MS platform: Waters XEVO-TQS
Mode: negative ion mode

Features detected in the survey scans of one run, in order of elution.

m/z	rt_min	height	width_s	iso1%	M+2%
234.474	4.11	1.4e6	18	-	-
124.139	4.11	1.4e6	27	-	-
135.667	4.15	1.5e7	16	-	-
61.635	4.15	1.1e7	16	-	-
95.257	4.15	4.2e6	20	-	-
95.321	4.15	4.2e6	20	-	-
219.170	4.15	3.0e6	14	-	-
311.568	4.15	2.6e6	12	-	-
173.385	4.15	2.3e6	45	-	-
311.440	4.15	2.3e6	31	-	-
283.011	4.15	2.2e6	82	-	-
339.101	4.15	2.1e6	27	-	-
218.978	4.15	2.1e6	41	-	-
194.709	4.15	1.9e6	33	-	-
335.003	4.15	1.6e6	8	-	-
338.781	4.15	1.3e6	16	-	-
204.186	4.18	2.2e6	16	-	-
95.385	4.18	2.1e6	18	-	-
154.622	4.18	2.0e6	27	-	-
283.331	4.21	2.4e6	100	-	-
255.221	4.21	2.0e6	65	-	-
254.965	4.21	1.7e6	16	-	-
339.293	4.21	1.6e6	14	-	-
219.298	4.25	1.7e6	35	-	-
313.938	4.28	2.7e6	37	-	-
147.130	4.28	2.6e6	18	-	-
311.504	4.28	1.4e6	29	-	-
296.585	4.32	9.3e6	12	-	-
296.841	4.32	9.0e6	10	-	-
296.777	4.32	8.9e6	8	-	-
296.713	4.32	7.8e6	8	-	-
296.649	4.32	7.5e6	8	-	-
296.970	4.32	7.1e6	10	-	-
296.521	4.32	6.8e6	8	-	-
296.906	4.32	6.3e6	12	-	-
297.226	4.32	5.9e6	12	-	-
297.162	4.32	5.5e6	12	-	-
297.098	4.32	5.1e6	6	-	-
296.201	4.32	5.0e6	10	-	-
297.034	4.32	4.5e6	10	-	-
297.290	4.32	4.4e6	18	-	-
594.494	4.32	3.6e6	14	-	-
297.482	4.32	3.5e6	8	-	-
297.354	4.32	3.2e6	10	-	-
594.558	4.32	2.9e6	10	-	-
325.591	4.32	2.8e6	12	-	-
233.194	4.32	2.3e6	20	-	-
297.418	4.32	1.9e6	22	-	-
232.745	4.35	2.4e6	35	-	-
282.947	4.35	1.5e6	43	-	-
514.211	4.38	2.6e6	14	-	-
334.875	4.38	1.6e6	16	-	-
155.198	4.38	1.6e6	41	-	-
147.194	4.42	2.7e6	31	-	-
313.745	4.42	1.8e6	43	-	-
282.883	4.42	1.7e6	33	-	-
60.674	4.45	7.5e6	16	-	-
314.130	4.45	2.4e6	16	-	-
194.773	4.45	2.3e6	22	-	-
283.075	4.45	1.8e6	71	-	-
123.947	4.45	1.3e6	16	-	-
62.083	4.49	1.3e7	16	-	-
62.211	4.49	9.4e6	14	-	-
60.738	4.49	7.5e6	18	-	-
60.610	4.49	5.7e6	18	-	-
172.937	4.49	5.3e6	12	-	-
219.042	4.49	3.2e6	43	-	-
219.362	4.49	2.3e6	16	-	-
212.767	4.49	2.2e6	18	-	-
314.002	4.49	1.8e6	29	-	-
169.415	4.49	1.4e6	18	-	-
61.763	4.52	1.4e7	16	-	-
61.827	4.52	1.3e7	14	-	-
60.994	4.52	6.8e6	16	-	-
60.930	4.52	6.7e6	16	-	-
61.186	4.52	6.2e6	14	-	-
61.251	4.52	5.7e6	14	-	-
172.745	4.52	5.0e6	22	-	-
172.488	4.52	4.1e6	14	-	-
61.379	4.52	3.7e6	18	-	-
311.568	4.52	2.2e6	31	-	-
173.385	4.52	1.8e6	10	-	-
215.905	4.52	1.7e6	12	-	-
62.275	4.55	7.0e6	16	-	-
61.315	4.55	5.0e6	16	-	-
146.745	4.55	3.9e6	22	-	-
146.617	4.55	3.0e6	16	-	-
311.440	4.55	2.0e6	27	-	-
137.139	4.55	1.8e6	8	-	-
283.203	4.55	1.7e6	35	-	-
133.233	4.55	1.6e6	10	-	-
218.786	4.55	1.6e6	12	-	-
334.811	4.55	1.3e6	12	-	-
207.644	4.55	1.0e6	16	-	-
62.019	4.59	1.2e7	18	-	-
61.122	4.59	7.7e6	16	-	-
95.129	4.59	6.5e6	14	-	-
218.978	4.59	2.0e6	22	-	-
219.234	4.59	2.0e6	39	-	-
95.257	4.62	6.2e6	20	-	-
95.321	4.62	3.8e6	35	-	-
132.977	4.62	3.3e6	16	-	-
311.248	4.62	2.7e6	51	-	-
325.719	4.62	2.2e6	18	-	-
136.755	4.62	1.9e6	10	-	-
96.794	4.62	1.5e6	12	-	-
124.204	4.62	1.3e6	10	-	-
515.427	4.66	3.8e7	8	-	-
515.747	4.66	3.8e7	8	-	-
515.619	4.66	3.5e7	8	-	-
515.684	4.66	3.4e7	8	-	-
515.876	4.66	3.4e7	8	-	-
515.811	4.66	3.1e7	8	-	-
515.940	4.66	3.0e7	8	-	-
513.635	4.66	2.6e7	8	-	-
516.004	4.66	2.4e7	8	-	-
516.068	4.66	1.8e7	10	-	-
516.260	4.66	1.7e7	8	-	-
516.132	4.66	1.7e7	8	-	-
516.388	4.66	1.4e7	8	-	-
516.516	4.66	1.4e7	8	-	-
516.324	4.66	1.3e7	8	-	-
516.196	4.66	1.2e7	10	-	-
516.836	4.66	1.2e7	10	-	-
516.772	4.66	1.1e7	10	-	-
516.580	4.66	1.1e7	8	-	-
516.644	4.66	1.1e7	10	-	-
516.900	4.66	5.2e6	10	-	-
517.540	4.66	3.4e6	14	-	-
599.680	4.66	2.1e6	14	-	-
515.491	4.69	3.8e7	8	-	-
515.555	4.69	3.7e7	6	-	-
516.452	4.69	1.8e7	10	-	-
516.708	4.69	1.2e7	6	-	-
598.976	4.69	2.5e6	14	-	-
283.331	4.69	2.2e6	12	-	-
232.938	4.69	2.0e6	8	-	-
219.106	4.76	2.4e6	43	-	-
212.639	4.76	1.9e6	22	-	-
255.285	4.76	1.8e6	12	-	-
293.064	4.79	1.6e7	8	-	-
293.384	4.79	1.0e7	6	-	-
235.947	4.79	6.1e6	10	-	-
236.075	4.79	5.9e6	18	-	-
236.203	4.79	5.2e6	14	-	-
236.011	4.79	3.6e6	29	-	-
235.627	4.79	3.4e6	20	-	-
224.805	4.79	1.5e6	20	-	-
293.000	4.83	1.5e7	12	-	-
293.192	4.83	1.2e7	12	-	-
292.808	4.83	1.2e7	6	-	-
292.872	4.83	1.1e7	8	-	-
293.256	4.83	1.1e7	10	-	-
293.704	4.83	7.8e6	6	-	-
293.576	4.83	7.6e6	10	-	-
292.744	4.83	7.3e6	8	-	-
221.540	4.83	3.8e6	8	-	-
310.800	4.83	3.6e6	10	-	-
147.130	4.83	2.9e6	18	-	-
295.753	4.83	2.4e6	31	-	-
219.170	4.83	2.1e6	12	-	-
294.600	4.83	2.1e6	16	-	-
295.689	4.83	2.0e6	12	-	-
218.914	4.83	1.7e6	69	-	-
511.906	4.86	3.7e7	12	-	-
512.354	4.86	3.4e7	12	-	-
512.034	4.86	3.3e7	16	-	-
512.098	4.86	3.2e7	12	-	-
511.970	4.86	3.0e7	12	-	-
512.290	4.86	3.0e7	12	-	-
512.162	4.86	3.0e7	12	-	-
512.418	4.86	2.8e7	12	-	-
512.226	4.86	2.8e7	12	-	-
512.482	4.86	2.7e7	12	-	-
511.842	4.86	2.7e7	12	-	-
511.778	4.86	2.6e7	10	-	-
512.802	4.86	2.5e7	10	-	-
512.546	4.86	2.5e7	10	-	-
512.738	4.86	2.5e7	16	-	-
512.674	4.86	2.4e7	16	-	-
512.610	4.86	2.2e7	12	-	-
512.930	4.86	2.0e7	10	-	-
512.995	4.86	1.8e7	8	-	-
512.866	4.86	1.8e7	10	-	-
513.122	4.86	1.3e7	14	-	-
513.443	4.86	1.3e7	10	-	-
513.187	4.86	1.2e7	16	-	-
513.379	4.86	1.1e7	20	-	-
513.251	4.86	1.1e7	10	-	-
511.650	4.86	9.7e6	16	-	-
60.930	4.86	8.3e6	14	-	-
61.507	4.86	7.7e6	14	-	-
60.866	4.86	7.5e6	16	-	-
95.065	4.86	6.1e6	18	-	-
95.193	4.86	5.9e6	16	-	-
173.257	4.86	5.4e6	14	-	-
172.809	4.86	4.6e6	61	-	-
60.546	4.86	4.4e6	18	-	-
172.937	4.86	4.1e6	14	-	-
61.379	4.86	3.6e6	16	-	-
218.850	4.86	2.6e6	20	-	-
146.681	4.86	2.4e6	45	-	-
204.122	4.86	2.2e6	29	-	-
146.553	4.86	2.1e6	14	-	-
155.198	4.86	2.0e6	12	-	-
212.703	4.86	1.9e6	22	-	-
119.849	4.86	1.9e6	16	-	-
283.011	4.86	1.7e6	18	-	-
147.258	4.86	1.7e6	12	-	-
62.275	4.89	9.6e6	14	-	-
61.443	4.89	6.3e6	14	-	-
125.933	4.89	3.2e6	16	-	-
294.664	4.89	2.5e6	18	-	-
313.681	4.89	2.3e6	55	-	-
222.180	4.89	1.9e6	18	-	-
295.433	4.89	1.7e6	22	-	-
295.817	4.89	1.7e6	14	-	-
137.011	4.89	1.7e6	10	-	-
61.763	4.93	1.5e7	14	-	-
135.474	4.93	1.3e7	16	-	-
62.147	4.93	1.2e7	16	-	-
136.371	4.93	1.1e7	14	-	-
136.435	4.93	7.9e6	18	-	-
135.346	4.93	4.0e6	12	-	-
135.282	4.93	3.5e6	14	-	-
212.575	4.93	3.0e6	14	-	-
311.376	4.93	2.7e6	31	-	-
154.942	4.93	2.1e6	10	-	-
194.709	4.93	1.8e6	22	-	-
155.070	4.93	1.6e6	18	-	-
61.122	4.96	6.5e6	14	-	-
310.992	4.96	4.2e6	6	-	-
60.482	4.96	3.7e6	20	-	-
147.001	4.96	3.4e6	35	-	-
172.424	4.96	3.1e6	59	-	-
212.895	4.96	2.9e6	20	-	-
496.477	4.96	2.3e6	10	-	-
297.098	4.96	2.3e6	20	-	-
235.243	4.96	1.8e6	16	-	-
147.322	4.96	1.7e6	12	-	-
297.162	5.00	2.5e6	14	-	-
169.415	5.00	2.1e6	16	-	-
294.216	5.00	2.1e6	14	-	-
313.617	5.03	2.6e6	12	-	-
221.219	5.03	2.0e6	10	-	-
255.029	5.03	1.4e6	20	-	-
498.269	5.06	1.6e7	8	-	-
498.077	5.06	1.3e7	10	-	-
497.949	5.06	1.2e7	8	-	-
498.205	5.06	1.2e7	6	-	-
498.013	5.06	9.8e6	6	-	-
498.461	5.06	9.7e6	6	-	-
498.333	5.06	9.4e6	12	-	-
498.397	5.06	9.1e6	14	-	-
498.653	5.06	8.3e6	14	-	-
498.717	5.06	6.9e6	12	-	-
498.781	5.06	4.5e6	20	-	-
498.845	5.06	3.4e6	31	-	-
297.290	5.06	2.9e6	14	-	-
160.065	5.06	2.0e6	12	-	-
496.797	5.06	1.8e6	31	-	-
223.781	5.10	5.1e6	14	-	-
221.475	5.10	3.6e6	24	-	-
223.333	5.10	3.5e6	16	-	-
205.339	5.10	3.1e6	10	-	-
221.347	5.10	3.0e6	24	-	-
213.087	5.10	2.7e6	33	-	-
123.563	5.10	2.5e6	27	-	-
233.258	5.10	2.5e6	24	-	-
207.452	5.10	2.2e6	20	-	-
221.411	5.10	2.1e6	14	-	-
224.037	5.10	2.1e6	8	-	-
296.521	5.10	2.0e6	8	-	-
283.075	5.10	1.9e6	20	-	-
236.844	5.10	1.8e6	16	-	-
215.008	5.10	1.7e6	14	-	-
203.738	5.13	5.9e6	61	-	-
230.696	5.13	3.4e6	10	-	-
313.809	5.13	2.9e6	29	-	-
189.842	5.13	2.8e6	12	-	-
234.346	5.13	2.6e6	14	-	-
230.824	5.13	2.4e6	14	-	-
236.523	5.13	2.3e6	29	-	-
161.922	5.13	2.3e6	10	-	-
223.717	5.13	2.1e6	18	-	-
230.568	5.13	1.6e6	8	-	-
225.702	5.17	3.3e6	24	-	-
496.156	5.17	2.2e6	20	-	-
172.552	5.20	4.5e6	41	-	-
310.800	5.20	3.7e6	22	-	-
762.226	5.20	3.5e6	22	-	-
172.488	5.20	2.8e6	10	-	-
146.553	5.20	2.1e6	14	-	-
61.891	5.23	1.8e7	16	-	-
62.211	5.23	1.5e7	14	-	-
95.001	5.23	6.3e6	10	-	-
95.321	5.23	3.2e6	33	-	-
137.780	5.23	3.1e6	14	-	-
762.482	5.23	3.0e6	18	-	-
313.297	5.23	2.8e6	33	-	-
325.591	5.23	2.3e6	31	-	-
738.283	5.23	2.3e6	20	-	-
178.700	5.23	2.3e6	16	-	-
62.275	5.27	1.5e7	12	-	-
60.802	5.27	6.5e6	20	-	-
94.681	5.27	5.1e6	14	-	-
61.315	5.27	4.3e6	16	-	-
173.193	5.27	3.9e6	16	-	-
173.321	5.27	3.6e6	20	-	-
738.347	5.27	3.1e6	16	-	-
313.489	5.27	3.1e6	45	-	-
123.755	5.27	2.8e6	16	-	-
802.685	5.27	2.6e6	18	-	-
762.930	5.27	2.4e6	14	-	-
764.466	5.27	2.3e6	14	-	-
313.681	5.27	2.3e6	12	-	-
764.978	5.27	2.3e6	18	-	-
762.866	5.27	2.1e6	14	-	-
62.083	5.30	1.6e7	16	-	-
62.019	5.30	1.6e7	16	-	-
62.147	5.30	1.4e7	16	-	-
61.699	5.30	1.3e7	16	-	-
61.443	5.30	6.3e6	14	-	-
60.738	5.30	6.2e6	16	-	-
60.866	5.30	6.1e6	18	-	-
61.251	5.30	6.0e6	16	-	-
135.282	5.30	4.6e6	12	-	-
325.655	5.30	3.5e6	14	-	-
763.122	5.30	3.3e6	31	-	-
172.616	5.30	3.2e6	22	-	-
763.378	5.30	3.0e6	12	-	-
764.210	5.30	2.9e6	8	-	-
762.418	5.30	2.8e6	22	-	-
147.194	5.30	2.8e6	12	-	-
277.184	5.30	2.7e6	18	-	-
322.582	5.30	2.6e6	16	-	-
204.314	5.30	2.6e6	12	-	-
762.994	5.30	2.5e6	8	-	-
325.719	5.30	2.3e6	18	-	-
738.667	5.30	2.3e6	20	-	-
738.539	5.30	2.3e6	12	-	-
276.736	5.30	2.2e6	14	-	-
215.200	5.30	1.9e6	24	-	-
178.764	5.30	1.9e6	10	-	-
61.379	5.34	3.2e6	14	-	-
762.610	5.34	3.1e6	37	-	-
738.859	5.34	3.1e6	14	-	-
310.992	5.34	3.0e6	8	-	-
763.058	5.34	2.8e6	12	-	-
207.516	5.34	2.8e6	29	-	-
762.354	5.34	2.8e6	27	-	-
738.603	5.34	2.7e6	8	-	-
207.836	5.34	2.6e6	29	-	-
738.219	5.34	2.5e6	10	-	-
161.730	5.34	2.5e6	27	-	-
763.314	5.34	2.4e6	14	-	-
763.954	5.34	2.4e6	16	-	-
161.602	5.34	1.7e6	14	-	-
205.979	5.37	8.0e6	24	-	-
206.043	5.37	7.5e6	43	-	-
205.531	5.37	5.8e6	55	-	-
203.674	5.37	5.0e6	41	-	-
204.250	5.37	3.9e6	37	-	-
763.186	5.37	3.3e6	27	-	-
203.290	5.37	3.3e6	12	-	-
221.732	5.37	3.1e6	55	-	-
762.162	5.37	3.1e6	22	-	-
764.018	5.37	2.9e6	20	-	-
762.674	5.37	2.8e6	22	-	-
764.658	5.37	2.7e6	12	-	-
225.574	5.37	2.6e6	29	-	-
312.785	5.37	2.5e6	43	-	-
764.338	5.37	2.3e6	20	-	-
764.274	5.37	2.1e6	16	-	-
218.978	5.37	1.8e6	16	-	-
223.525	5.40	4.6e6	55	-	-
294.472	5.40	3.6e6	35	-	-
207.964	5.40	3.4e6	55	-	-
205.275	5.40	3.2e6	29	-	-
762.546	5.40	2.9e6	22	-	-
762.034	5.40	2.6e6	16	-	-
205.787	5.44	8.9e6	27	-	-
205.851	5.44	7.3e6	37	-	-
203.610	5.44	6.9e6	43	-	-
205.723	5.44	6.9e6	55	-	-
203.930	5.44	6.7e6	29	-	-
204.058	5.44	5.7e6	41	-	-
205.467	5.44	5.6e6	53	-	-
205.403	5.44	5.1e6	43	-	-
203.482	5.44	5.1e6	47	-	-
221.668	5.44	4.0e6	41	-	-
236.587	5.44	3.9e6	8	-	-
236.267	5.44	3.8e6	27	-	-
296.585	5.44	3.4e6	24	-	-
221.988	5.44	3.2e6	55	-	-
212.447	5.44	3.0e6	12	-	-
187.857	5.44	3.0e6	12	-	-
234.026	5.44	2.8e6	14	-	-
207.388	5.44	2.7e6	43	-	-
312.849	5.44	2.5e6	20	-	-
